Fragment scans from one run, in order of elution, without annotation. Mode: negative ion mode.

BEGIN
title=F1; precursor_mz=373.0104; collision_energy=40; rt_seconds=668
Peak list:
127.000   999, 59.012   847, 141.016   521, 301.805   203, 331.268   126, 281.091   120
187.979   111
END

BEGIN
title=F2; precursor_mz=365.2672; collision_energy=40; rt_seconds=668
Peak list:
283.264   999, 365.267   355, 59.013   234, 301.788   85
END

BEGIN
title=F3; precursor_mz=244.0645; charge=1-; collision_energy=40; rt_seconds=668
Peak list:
59.013   999, 184.042   250, 115.920   67, 61.987   54, 166.033   51, 60.974   38
138.951   26, 179.874   26
END

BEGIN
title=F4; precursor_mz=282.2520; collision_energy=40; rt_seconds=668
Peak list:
282.252   999, 85.339   28, 149.430   26, 212.713   25, 150.472   25, 58.705   24
216.101   23, 66.712   23, 133.045   22
END

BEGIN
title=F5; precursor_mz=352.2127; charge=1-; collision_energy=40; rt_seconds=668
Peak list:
266.212   999, 59.013   927, 221.154   873, 301.805   676, 310.201   652, 99.080   540
193.158   537, 284.267   494, 352.212   474, 347.871   410
END

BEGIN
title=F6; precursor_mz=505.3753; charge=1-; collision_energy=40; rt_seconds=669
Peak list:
59.013   999, 445.352   67, 301.803   23
END

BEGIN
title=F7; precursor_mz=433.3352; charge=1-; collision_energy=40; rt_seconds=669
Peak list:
59.012   999, 301.783   74, 95.852   63, 58.520   60, 56.359   59, 149.526   58
300.647   56, 59.860   53
END

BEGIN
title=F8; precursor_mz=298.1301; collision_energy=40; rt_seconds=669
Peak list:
184.043   999, 60.974   361, 166.032   219, 184.015   54, 164.017   49, 61.987   43
64.029   30
END

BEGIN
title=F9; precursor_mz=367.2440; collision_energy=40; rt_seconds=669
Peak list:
202.987   999, 301.803   965, 61.987   890, 59.013   863, 184.143   726
END

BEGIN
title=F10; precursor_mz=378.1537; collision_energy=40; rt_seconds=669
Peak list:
61.987   999, 378.154   746, 221.154   566, 236.105   522, 220.147   437, 301.795   437
293.177   183, 310.203   118, 250.887   84, 98.024   78
END

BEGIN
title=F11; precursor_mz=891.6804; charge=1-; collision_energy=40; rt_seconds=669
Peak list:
699.564   999, 741.604   641, 831.653   570, 301.796   271, 833.261   223, 763.118   221
135.063   209, 212.991   201, 130.105   200, 292.173   198
END

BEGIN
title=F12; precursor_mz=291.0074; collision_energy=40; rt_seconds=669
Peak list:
59.012   999, 127.000   883, 141.016   450, 61.987   122, 79.956   84, 209.079   65
205.986   50, 61.889   44
END

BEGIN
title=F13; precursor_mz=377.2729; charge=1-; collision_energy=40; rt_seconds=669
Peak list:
301.798   999, 78.113   548, 80.072   514, 124.027   513
END

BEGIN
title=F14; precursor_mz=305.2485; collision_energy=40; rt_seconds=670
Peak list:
305.248   999, 59.013   996, 141.016   509, 79.956   116, 301.799   92, 72.992   59
80.927   51, 96.904   51, 113.870   50
END

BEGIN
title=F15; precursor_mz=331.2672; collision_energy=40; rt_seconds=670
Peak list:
331.267   999, 313.258   220, 295.246   148, 76.969   115, 112.984   77, 60.974   64
127.000   57, 301.798   37, 313.898   34
END

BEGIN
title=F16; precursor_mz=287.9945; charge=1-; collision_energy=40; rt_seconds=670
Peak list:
59.013   999, 227.974   82, 203.973   77, 158.939   43, 116.927   42, 206.140   33
66.901   33, 115.919   31, 140.949   26
END

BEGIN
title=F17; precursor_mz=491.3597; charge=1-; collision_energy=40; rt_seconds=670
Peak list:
301.807   999, 279.393   885, 263.481   833, 164.594   782, 209.690   762, 114.343   667
END

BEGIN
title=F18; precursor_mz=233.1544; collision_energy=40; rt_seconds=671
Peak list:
233.154   999, 214.914   430, 59.013   65, 154.946   42, 104.921   23, 138.027   23
END

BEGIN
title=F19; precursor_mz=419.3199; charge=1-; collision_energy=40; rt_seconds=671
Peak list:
59.013   999, 301.777   260, 301.811   179, 85.978   138
END

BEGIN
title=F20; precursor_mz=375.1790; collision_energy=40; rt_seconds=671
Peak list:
236.106   999, 221.154   991, 293.176   761, 220.147   506, 301.793   353, 59.013   261
71.013   208, 375.178   189, 255.295   185, 127.000   179
END

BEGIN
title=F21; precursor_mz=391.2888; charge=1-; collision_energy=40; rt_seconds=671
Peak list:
59.013   999, 301.789   26
END

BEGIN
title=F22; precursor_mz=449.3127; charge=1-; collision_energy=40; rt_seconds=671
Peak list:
217.002   999, 301.801   711, 138.031   465, 202.985   448
END

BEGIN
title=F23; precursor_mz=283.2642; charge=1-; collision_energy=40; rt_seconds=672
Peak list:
283.264   999, 59.013   11, 201.025   9
END

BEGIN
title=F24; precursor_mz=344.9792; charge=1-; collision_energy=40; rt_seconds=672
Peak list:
112.985   999, 127.000   797, 59.013   231, 301.786   165, 91.100   139, 66.998   135
235.893   123, 123.879   121, 294.027   121, 85.119   120
END

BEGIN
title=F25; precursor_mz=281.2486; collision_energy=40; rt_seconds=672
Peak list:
281.248   999, 70.310   11
END

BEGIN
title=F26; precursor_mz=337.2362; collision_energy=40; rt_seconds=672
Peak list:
255.233   999, 59.013   149, 96.959   108, 79.956   41, 60.923   38
END

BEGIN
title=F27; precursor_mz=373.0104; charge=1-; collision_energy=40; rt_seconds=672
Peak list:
127.000   999, 59.013   779, 141.016   779, 331.268   214, 209.004   112, 301.779   106
72.992   97, 53.018   96
END

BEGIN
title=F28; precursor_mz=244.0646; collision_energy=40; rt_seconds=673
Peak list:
59.013   999, 184.043   236, 115.920   75, 61.987   63, 166.032   57, 60.974   35
226.001   27
END

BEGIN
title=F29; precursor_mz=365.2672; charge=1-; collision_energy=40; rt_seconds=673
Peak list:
283.264   999, 365.267   299, 59.013   218, 301.787   94, 305.161   51, 57.976   50
END

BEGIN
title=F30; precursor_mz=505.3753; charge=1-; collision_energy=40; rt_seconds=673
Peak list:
59.013   999, 445.353   79, 331.269   30, 301.784   26
END

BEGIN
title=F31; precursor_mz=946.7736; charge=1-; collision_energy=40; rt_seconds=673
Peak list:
301.789   999, 107.456   757, 207.512   678, 117.975   626, 620.008   600, 137.186   536
END

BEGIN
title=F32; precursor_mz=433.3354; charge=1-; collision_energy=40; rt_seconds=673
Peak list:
59.013   999, 168.916   56, 301.787   55, 283.268   53, 349.783   53, 125.156   47
272.126   44, 57.908   40
END

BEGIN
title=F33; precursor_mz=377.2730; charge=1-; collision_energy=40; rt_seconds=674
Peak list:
301.804   999, 227.187   491, 206.117   489, 134.160   440, 131.964   418, 76.020   411
END

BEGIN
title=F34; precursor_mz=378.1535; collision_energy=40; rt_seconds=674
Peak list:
61.987   999, 221.154   538, 378.153   506, 236.105   435, 220.147   376, 293.177   171
301.771   160, 301.813   117, 193.159   112, 192.114   69
END

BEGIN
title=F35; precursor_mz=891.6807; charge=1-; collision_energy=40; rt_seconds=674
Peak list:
699.556   999, 831.657   612, 741.605   540, 301.807   234, 301.771   215, 560.493   176
719.074   171, 306.949   142, 67.913   133, 111.965   129
END

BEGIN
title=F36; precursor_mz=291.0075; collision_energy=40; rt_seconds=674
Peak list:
127.000   999, 59.012   937, 141.016   525, 61.987   245, 79.956   107, 61.943   60
190.000   57
END

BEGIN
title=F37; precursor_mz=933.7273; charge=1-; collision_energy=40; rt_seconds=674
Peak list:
741.607   999, 873.703   255, 301.793   158, 719.420   112, 95.070   107, 237.138   93
END

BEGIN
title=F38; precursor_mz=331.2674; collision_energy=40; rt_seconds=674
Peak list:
331.268   999, 313.257   190, 295.247   133, 76.969   51, 301.801   50, 167.032   45
127.000   39, 112.984   35, 60.974   27
END

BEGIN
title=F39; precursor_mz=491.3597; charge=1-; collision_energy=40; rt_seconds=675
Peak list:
301.785   999, 250.638   691, 130.005   678, 246.074   671, 123.482   641, 59.868   632
134.609   628, 116.562   576
END

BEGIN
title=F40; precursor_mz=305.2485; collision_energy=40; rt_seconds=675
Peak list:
305.248   999, 59.013   553, 141.016   420, 301.808   212, 79.956   125, 301.764   117
219.803   48, 53.949   40
END

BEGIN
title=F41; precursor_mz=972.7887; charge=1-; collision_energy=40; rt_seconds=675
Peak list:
301.794   999, 537.941   686, 362.338   651, 187.793   579, 349.370   545, 399.739   518
END

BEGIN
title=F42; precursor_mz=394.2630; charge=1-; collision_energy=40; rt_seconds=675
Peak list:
61.987   999, 59.013   510, 312.171   396, 301.807   307, 121.992   168
END

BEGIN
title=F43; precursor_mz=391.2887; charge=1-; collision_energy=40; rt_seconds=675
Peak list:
59.013   999
END

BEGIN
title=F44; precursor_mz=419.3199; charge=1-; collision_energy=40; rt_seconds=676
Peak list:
59.013   999, 301.779   519, 337.237   265, 255.232   161, 143.002   124
END

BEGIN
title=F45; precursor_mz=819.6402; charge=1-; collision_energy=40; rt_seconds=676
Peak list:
627.524   999, 759.615   241, 260.258   184, 131.101   143
END

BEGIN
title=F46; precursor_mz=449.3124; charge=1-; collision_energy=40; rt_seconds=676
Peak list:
301.799   999, 147.279   848, 97.789   801, 433.021   799, 124.456   780, 86.480   767
71.313   689, 130.808   657
END

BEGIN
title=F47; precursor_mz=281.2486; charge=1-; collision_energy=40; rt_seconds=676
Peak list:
281.249   999, 149.009   6
END

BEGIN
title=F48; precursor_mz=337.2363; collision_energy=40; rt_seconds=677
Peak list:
255.233   999, 59.013   149, 96.959   127, 301.811   81, 301.776   63, 245.296   53
85.105   46, 79.107   37
END

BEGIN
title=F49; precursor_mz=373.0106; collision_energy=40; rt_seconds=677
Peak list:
59.012   999, 127.000   846, 141.015   698, 61.987   245, 331.266   217, 71.880   110
END

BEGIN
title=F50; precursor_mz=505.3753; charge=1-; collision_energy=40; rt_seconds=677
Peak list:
59.013   999, 445.355   69, 331.269   29, 301.776   20
END

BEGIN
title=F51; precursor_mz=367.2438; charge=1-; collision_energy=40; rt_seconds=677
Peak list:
301.793   999, 59.013   517, 61.987   434, 108.885   417, 189.803   386
END

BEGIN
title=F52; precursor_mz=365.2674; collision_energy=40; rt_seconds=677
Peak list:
283.264   999, 365.271   261, 59.013   151, 297.153   121, 301.803   110, 135.123   54
107.001   53, 63.977   45
END

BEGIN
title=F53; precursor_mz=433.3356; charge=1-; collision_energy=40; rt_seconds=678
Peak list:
59.013   999, 283.265   74, 151.575   58, 164.399   54, 84.125   53, 71.394   47
93.624   46
END

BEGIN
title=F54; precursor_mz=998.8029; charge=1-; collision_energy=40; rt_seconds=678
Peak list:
301.794   999, 278.222   900, 107.130   863, 125.034   837, 794.277   787, 785.584   783
END

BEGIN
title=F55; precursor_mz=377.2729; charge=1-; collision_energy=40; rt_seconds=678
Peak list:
301.806   999, 61.987   276, 154.109   273, 350.401   270
END

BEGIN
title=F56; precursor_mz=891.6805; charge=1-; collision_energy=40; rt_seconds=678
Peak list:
699.566   999, 741.606   913, 831.653   776, 301.801   368, 138.984   155, 440.113   154
103.089   153, 82.955   153, 513.042   148, 443.718   146
END

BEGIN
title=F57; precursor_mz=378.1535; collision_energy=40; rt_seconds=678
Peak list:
61.987   999, 378.153   503, 221.154   432, 236.106   425, 220.147   270, 293.178   248
96.959   75, 301.792   71, 191.822   67, 193.159   59
END

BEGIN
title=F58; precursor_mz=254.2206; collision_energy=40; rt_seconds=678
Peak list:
254.221   999, 186.113   126, 62.707   66, 140.224   63, 228.770   63, 75.426   50
END

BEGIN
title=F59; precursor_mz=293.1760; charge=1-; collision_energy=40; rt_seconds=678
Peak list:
221.154   999, 236.105   717, 293.177   579, 220.147   545, 193.159   531, 96.959   296
192.115   267, 136.088   241, 249.185   153, 177.092   79
END

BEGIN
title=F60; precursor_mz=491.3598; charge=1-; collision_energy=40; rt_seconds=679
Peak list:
301.798   999, 113.901   864, 465.554   831, 203.124   718
END

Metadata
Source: Homo sapiens; Rickettsia parkeri
Mass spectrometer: Thermo Q Exactive HF hybrid Orbitrap
Study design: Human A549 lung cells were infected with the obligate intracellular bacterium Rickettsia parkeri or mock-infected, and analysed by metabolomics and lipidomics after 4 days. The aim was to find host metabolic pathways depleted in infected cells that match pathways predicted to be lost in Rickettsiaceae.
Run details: time: 4 days; material: A549 cells; treatment: Rickettsia parkeri infection; strain: A549
Dataset: Evolutionary genomics identifies host-directed therapeutics to treat intracellular bacterial infections
